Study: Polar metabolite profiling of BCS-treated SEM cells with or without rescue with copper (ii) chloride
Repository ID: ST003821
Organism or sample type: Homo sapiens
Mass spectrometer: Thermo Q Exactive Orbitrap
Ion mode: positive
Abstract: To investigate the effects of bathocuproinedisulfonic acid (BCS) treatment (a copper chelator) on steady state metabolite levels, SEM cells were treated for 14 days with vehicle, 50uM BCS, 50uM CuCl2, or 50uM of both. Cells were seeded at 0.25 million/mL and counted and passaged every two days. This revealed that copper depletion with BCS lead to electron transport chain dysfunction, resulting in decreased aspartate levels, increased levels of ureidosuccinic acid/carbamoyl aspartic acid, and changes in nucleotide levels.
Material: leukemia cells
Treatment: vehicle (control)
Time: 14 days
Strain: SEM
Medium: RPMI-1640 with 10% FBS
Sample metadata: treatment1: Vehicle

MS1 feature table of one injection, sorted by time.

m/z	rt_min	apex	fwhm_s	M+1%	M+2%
171.064	8.11	1.6e5	7	-	-
379.029	8.11	1.3e5	12	-	-
356.098	8.11	1.3e5	6	-	-
123.080	8.11	1.1e5	62	-	-
193.159	8.11	8.3e4	62	-	-
336.022	8.13	6.8e5	55	-	-
247.128	8.13	6.1e5	9	-	-
215.055	8.13	5.3e5	25	-	-
532.131	8.13	4.7e5	9	-	-
139.050	8.13	4.6e5	18	-	-
154.044	8.13	3.9e5	16	-	-
123.055	8.13	3.0e5	10	-	-
121.040	8.13	2.7e5	10	-	-
366.082	8.13	2.0e5	9	-	-
216.050	8.13	2.0e5	10	-	-
345.080	8.13	1.6e5	40	-	-
74.023	8.13	1.6e5	7	-	-
204.063	8.13	1.6e5	7	-	-
351.027	8.13	1.4e5	9	-	-
213.015	8.13	1.2e5	7	-	-
362.073	8.13	1.1e5	6	-	-
142.123	8.13	1.0e5	133	-	-
239.066	8.13	1.0e5	7	-	-
303.081	8.16	6.7e5	10	-	-
328.103	8.16	4.3e5	13	-	-
382.069	8.16	3.1e5	10	-	-
332.063	8.16	2.4e5	9	-	-
349.032	8.16	2.3e5	12	-	-
501.124	8.16	2.2e5	7	-	-
331.043	8.16	2.0e5	15	-	-
193.133	8.16	1.2e5	127	-	-
211.071	8.16	1.2e5	9	-	-
243.097	8.16	1.0e5	10	-	-
303.048	8.18	7.8e5	10	34	-
84.044	8.18	5.5e5	21	-	-
183.040	8.18	4.5e5	12	-	-
229.082	8.18	4.2e5	30	-	-
257.077	8.18	4.0e5	33	-	-
366.114	8.18	3.1e5	10	-	-
471.112	8.18	2.5e5	9	-	-
302.052	8.18	2.1e5	9	-	-
403.136	8.18	2.1e5	18	-	-
140.071	8.18	2.1e5	10	-	-
446.149	8.18	2.0e5	9	-	-
262.049	8.18	1.7e5	10	-	-
430.133	8.18	1.5e5	6	-	-
188.128	8.18	1.0e5	53	-	-
186.076	8.20	3.5e5	13	-	-
413.061	8.20	2.6e5	7	-	-
305.110	8.20	2.3e5	7	-	-
321.092	8.20	2.0e5	21	-	-
325.030	8.20	1.8e5	7	-	-
226.071	8.20	1.5e5	13	-	-
788.609	8.20	1.4e5	27	-	-
158.081	8.20	1.3e5	31	-	-
173.021	8.23	6.1e5	10	-	-
227.102	8.23	4.6e5	15	-	-
245.113	8.23	3.6e5	15	-	-
344.089	8.23	3.4e5	9	-	-
98.984	8.23	3.3e5	12	-	-
285.013	8.23	3.1e5	10	-	-
297.097	8.23	3.0e5	10	-	-
172.116	8.23	2.4e5	62	-	-
327.108	8.23	1.7e5	12	-	-
333.080	8.25	7.6e5	10	-	-
178.071	8.25	5.8e5	19	-	-
235.092	8.25	4.4e5	16	-	-
192.057	8.25	4.1e5	18	-	-
160.060	8.25	3.8e5	18	-	-
389.055	8.25	2.8e5	12	-	-
456.069	8.25	2.5e5	9	-	-
184.073	8.25	2.2e5	22	-	-
326.088	8.25	2.0e5	15	-	-
605.061	8.25	2.0e5	10	-	-
168.069	8.25	1.9e5	21	-	-
145.061	8.25	1.9e5	27	-	-
194.102	8.25	1.7e5	22	-	-
291.118	8.25	1.6e5	21	-	-
349.090	8.25	1.6e5	6	-	-
172.097	8.25	1.3e5	36	-	-
313.175	8.25	1.1e5	37	-	-
497.059	8.28	7.8e5	12	-	-
239.139	8.28	7.4e5	16	-	-
285.046	8.28	6.7e5	12	-	-
129.055	8.28	6.2e5	7	-	-
245.076	8.28	5.4e5	12	-	-
248.076	8.28	4.3e5	13	-	-
503.050	8.28	3.8e5	10	-	-
263.000	8.28	3.7e5	7	-	-
197.056	8.28	3.6e5	16	-	-
230.066	8.28	3.4e5	21	-	-
125.035	8.28	3.4e5	12	-	-
276.071	8.28	2.9e5	21	-	-
164.055	8.28	2.8e5	24	-	-
552.060	8.28	2.8e5	9	-	-
213.094	8.28	2.7e5	15	-	-
336.072	8.28	2.5e5	13	-	-
194.085	8.28	2.4e5	28	-	-
261.072	8.28	2.3e5	10	-	-
430.089	8.28	2.2e5	16	-	-
